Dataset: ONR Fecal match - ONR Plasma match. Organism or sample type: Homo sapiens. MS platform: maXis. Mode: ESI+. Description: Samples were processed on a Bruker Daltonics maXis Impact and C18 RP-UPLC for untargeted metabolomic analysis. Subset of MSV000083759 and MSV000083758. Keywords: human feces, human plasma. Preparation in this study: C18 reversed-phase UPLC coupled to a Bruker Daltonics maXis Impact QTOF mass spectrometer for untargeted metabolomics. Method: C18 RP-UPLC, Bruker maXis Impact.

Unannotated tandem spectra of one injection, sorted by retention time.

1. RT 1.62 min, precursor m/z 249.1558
mz_array = [117.0685,118.0648,142.0640,143.0725,144.0799,146.0590,147.0602,148.0670,170.0599,171.0562,188.0675,249.1585]
intensity_array = [4,58,7,16,24,100,14,7,19,4,21,14]

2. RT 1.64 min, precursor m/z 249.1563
mz_array = [84.9573,118.0643,119.0670,143.0706,144.0794,146.0585,147.0625,156.0606,170.0588,188.0700,189.0707,249.1578]
intensity_array = [4,32,5,13,30,100,10,4,12,27,6,17]

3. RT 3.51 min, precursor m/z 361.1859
mz_array = [137.0949,154.1215,229.0723,318.1906,361.1829]
intensity_array = [10,31,7,9,100]

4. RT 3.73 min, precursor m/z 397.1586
mz_array = [234.1478,361.1853,395.2117,397.1594]
intensity_array = [2,7,2,100]

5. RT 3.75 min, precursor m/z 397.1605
mz_array = [361.1821,362.1900,397.1586]
intensity_array = [8,2,100]

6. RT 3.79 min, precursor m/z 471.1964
mz_array = [108.0433,134.0572,156.0103,156.0742,218.0225,254.1039,270.0923,311.0796,318.0650,353.0928,435.2174,436.2259,471.1964]
intensity_array = [2,2,2,5,3,4,1,4,2,2,5,3,100]

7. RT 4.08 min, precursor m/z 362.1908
mz_array = [188.9181,362.1875]
intensity_array = [26,100]

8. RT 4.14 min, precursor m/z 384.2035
mz_array = [89.0591,384.2057]
intensity_array = [10,100]

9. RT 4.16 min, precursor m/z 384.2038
mz_array = [233.0715,239.0587,313.2088,384.2029]
intensity_array = [11,10,10,100]

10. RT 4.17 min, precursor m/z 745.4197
mz_array = [664.0365,745.4193]
intensity_array = [4,100]

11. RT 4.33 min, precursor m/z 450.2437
mz_array = [175.0294,447.2332,447.7371,450.2433]
intensity_array = [4,4,5,100]

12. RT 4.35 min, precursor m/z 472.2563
mz_array = [89.0587,240.1933,290.2125,308.2228,414.2511,453.2699,469.2538,469.7505,470.2688,472.2553]
intensity_array = [5,2,7,2,2,2,6,3,2,100]

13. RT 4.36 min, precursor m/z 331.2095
mz_array = [227.0762,227.1153,255.1101,329.1919,331.2082]
intensity_array = [4,5,17,12,100]

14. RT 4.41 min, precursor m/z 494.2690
mz_array = [89.0581,90.0616,133.0873,259.0898,315.1508,332.2267,394.1475,491.1603,491.2619,491.7596,492.1585,492.2891,494.2693]
intensity_array = [2,1,3,2,1,3,1,6,1,2,2,6,100]

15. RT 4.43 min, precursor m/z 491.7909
mz_array = [350.2324,417.2228,453.1846,454.1898,455.1910,489.1620,490.1629,490.2706]
intensity_array = [2,2,10,4,4,100,16,2]

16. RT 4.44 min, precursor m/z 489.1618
mz_array = [385.0475,453.1848,455.1927,456.1837,489.1620]
intensity_array = [2,12,4,1,100]

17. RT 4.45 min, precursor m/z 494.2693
mz_array = [133.0852,332.2183,333.0628,438.8083,453.1841,455.1873,491.1600,492.1617,492.2975,494.2721]
intensity_array = [7,5,5,4,7,11,100,38,13,11]

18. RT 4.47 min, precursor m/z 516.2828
mz_array = [349.0305,355.0427,513.2723,516.2847]
intensity_array = [3,3,5,100]

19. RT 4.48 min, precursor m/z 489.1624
mz_array = [140.0688,355.0443,367.0412,453.1856,489.1607]
intensity_array = [4,4,5,16,100]

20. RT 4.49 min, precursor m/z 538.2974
mz_array = [133.0871,135.0800,144.0789,159.0811,173.0947,177.0293,209.1168,210.1190,223.0775,535.2783,535.7812,536.2849,538.2950]
intensity_array = [1,9,1,1,3,1,12,1,2,2,1,2,100]

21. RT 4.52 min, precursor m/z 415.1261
mz_array = [246.0422,379.1504,381.1435,415.1259]
intensity_array = [2,10,2,100]

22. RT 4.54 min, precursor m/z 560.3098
mz_array = [89.0596,144.0739,347.2196,387.2113,560.3093]
intensity_array = [2,2,3,7,100]

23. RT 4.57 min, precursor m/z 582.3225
mz_array = [89.0583,144.0745,177.1089,582.3216]
intensity_array = [2,2,2,100]

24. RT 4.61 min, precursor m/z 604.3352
mz_array = [601.3223,602.2552,604.3348]
intensity_array = [4,3,100]

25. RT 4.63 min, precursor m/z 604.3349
mz_array = [262.9214,604.3344]
intensity_array = [5,100]

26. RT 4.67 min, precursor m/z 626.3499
mz_array = [133.0838,332.9521,393.9621,394.9769,416.9630,456.9865,479.0036,540.0029,541.0060,559.0181,622.0267,623.0312,624.0371,626.3510]
intensity_array = [4,3,3,2,3,3,4,3,10,8,3,100,31,8]

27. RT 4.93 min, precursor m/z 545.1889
mz_array = [164.9241,509.2151,510.2120,511.2164,543.2368,545.1893]
intensity_array = [5,11,7,5,8,100]

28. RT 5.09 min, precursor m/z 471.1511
mz_array = [123.1149,164.9184,216.1198,290.2080,304.2228,435.1783,468.2939,471.1508]
intensity_array = [5,7,7,5,5,6,5,100]

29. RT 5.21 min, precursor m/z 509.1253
mz_array = [140.0650,149.1318,471.1616,473.1488,506.3069,507.1284,509.1270]
intensity_array = [6,6,9,7,8,100,86]

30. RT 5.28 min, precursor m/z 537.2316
mz_array = [136.9194,158.9002,176.9139,199.0162,217.0269,359.2556,360.2553,377.2701,378.2672,427.1498,445.1550,473.1888,534.3363,535.2910]
intensity_array = [10,6,6,7,6,100,16,7,6,7,7,10,6,10]

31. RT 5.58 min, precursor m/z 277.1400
mz_array = [117.0663,173.0490,183.0370,201.0451,202.0491,219.0557,277.1413]
intensity_array = [6,10,4,100,6,32,17]

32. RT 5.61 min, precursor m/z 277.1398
mz_array = [84.9600,154.0766,171.0368,173.0482,183.0332,201.0446,202.0486,212.9419,219.0558,230.9554,277.1409]
intensity_array = [8,8,5,11,5,100,7,5,48,6,11]

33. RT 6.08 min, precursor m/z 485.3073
mz_array = [95.0855,483.2896,485.3078]
intensity_array = [4,15,100]

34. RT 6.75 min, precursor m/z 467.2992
mz_array = [157.1000,194.9347,464.2664,465.2763,467.2975]
intensity_array = [5,6,4,15,100]

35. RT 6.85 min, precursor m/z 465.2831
mz_array = [123.1149,463.2695,465.2802]
intensity_array = [12,59,100]

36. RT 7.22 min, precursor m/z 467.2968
mz_array = [64.9780,194.9375,465.2806,467.2951]
intensity_array = [5,8,9,100]

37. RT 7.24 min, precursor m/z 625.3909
mz_array = [331.9560,393.9702,413.9766,415.9704,455.9855,475.9938,477.9878,540.0068,541.0118,558.0168,622.0289,623.0309,625.3952]
intensity_array = [2,3,3,2,3,3,4,12,2,5,100,27,5]

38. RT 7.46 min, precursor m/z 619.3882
mz_array = [289.9429,331.9518,351.9617,373.9601,393.9725,413.9759,415.9719,455.9865,457.9837,475.9947,477.9873,540.0057,541.0089,558.0169]
intensity_array = [8,14,8,6,21,13,16,21,8,20,34,100,10,35]

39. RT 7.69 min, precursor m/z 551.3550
mz_array = [440.2097,551.3540]
intensity_array = [5,100]

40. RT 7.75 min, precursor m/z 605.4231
mz_array = [299.1319,605.4248]
intensity_array = [4,100]

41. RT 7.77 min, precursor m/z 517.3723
mz_array = [343.2203,446.2352,517.3708]
intensity_array = [7,12,100]

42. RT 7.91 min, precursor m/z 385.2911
mz_array = [297.2759,337.2037,355.2249,385.2908]
intensity_array = [14,4,7,100]

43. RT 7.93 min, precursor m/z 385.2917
mz_array = [297.2770,324.3298,355.2155,373.2350,385.2909]
intensity_array = [12,6,5,5,100]

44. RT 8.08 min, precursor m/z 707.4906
mz_array = [425.2842,440.8132,705.3973,707.4908]
intensity_array = [8,5,5,100]

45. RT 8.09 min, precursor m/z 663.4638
mz_array = [311.2973,661.3549,663.4647]
intensity_array = [6,3,100]

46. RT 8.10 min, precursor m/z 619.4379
mz_array = [290.9275,311.9540,331.9523,351.9571,393.9689,413.9765,415.9717,455.9907,475.9931,477.9875,540.0050,541.0040,558.0158,619.4396]
intensity_array = [4,4,6,8,13,10,11,16,20,35,79,8,31,100]

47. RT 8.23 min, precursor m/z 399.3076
mz_array = [311.2941,312.2995,343.2213,399.3071]
intensity_array = [12,5,6,100]

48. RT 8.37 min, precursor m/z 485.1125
mz_array = [135.1168,153.1254,177.0518,261.1424,263.0435,319.1081,320.1122,375.1711,376.1766,431.2338,432.2362,451.3040,485.1099]
intensity_array = [5,7,5,7,37,67,9,100,16,13,8,15,19]

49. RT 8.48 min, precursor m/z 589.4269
mz_array = [519.2609,587.4847,587.5521,589.4290]
intensity_array = [3,3,34,100]

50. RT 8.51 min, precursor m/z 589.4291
mz_array = [216.9234,519.2586,520.2616,587.5477,589.4282]
intensity_array = [3,4,3,37,100]

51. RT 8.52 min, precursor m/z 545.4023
mz_array = [545.4028]
intensity_array = [100]

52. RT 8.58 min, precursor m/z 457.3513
mz_array = [97.0974,149.1290,343.2213,345.2358,457.3505]
intensity_array = [2,2,11,4,100]

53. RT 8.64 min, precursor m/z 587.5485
mz_array = [584.3896,587.5482]
intensity_array = [5,100]

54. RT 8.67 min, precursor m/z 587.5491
mz_array = [158.9634,587.5480]
intensity_array = [4,100]

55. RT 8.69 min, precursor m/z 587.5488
mz_array = [584.8867,587.5520]
intensity_array = [5,100]

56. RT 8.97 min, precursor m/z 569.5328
mz_array = [131.0889,197.0777,282.2788,283.2837,310.3104,311.3141,317.2506,535.3370,536.3370,551.5248,552.5310,566.6247,567.3454,569.5340]
intensity_array = [8,6,9,10,8,15,12,11,9,11,7,8,8,100]

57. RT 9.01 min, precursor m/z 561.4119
mz_array = [281.2894,282.2781,283.2795,310.3132,311.3148,327.3318,339.2510,501.3854,559.1318,559.4185,559.5162,561.4092]
intensity_array = [9,25,5,32,7,9,10,5,100,39,6,42]

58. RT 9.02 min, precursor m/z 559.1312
mz_array = [281.1700,301.2050,339.2515,557.3715,559.1309]
intensity_array = [4,5,3,4,100]

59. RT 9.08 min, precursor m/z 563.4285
mz_array = [247.1659,281.2922,282.2769,283.2851,299.3022,309.3268,310.3096,311.3167,327.3370,339.2500,340.2521,341.2590,561.4070,563.4272]
intensity_array = [18,12,48,6,12,11,61,10,11,100,21,5,10,32]

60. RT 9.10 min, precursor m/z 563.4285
mz_array = [247.1639,281.2918,282.2790,283.2824,299.3026,309.3262,310.3098,311.3186,327.3276,339.2493,340.2518,561.1282,561.4015,563.4281]
intensity_array = [16,7,47,8,15,12,41,7,7,100,18,5,7,26]
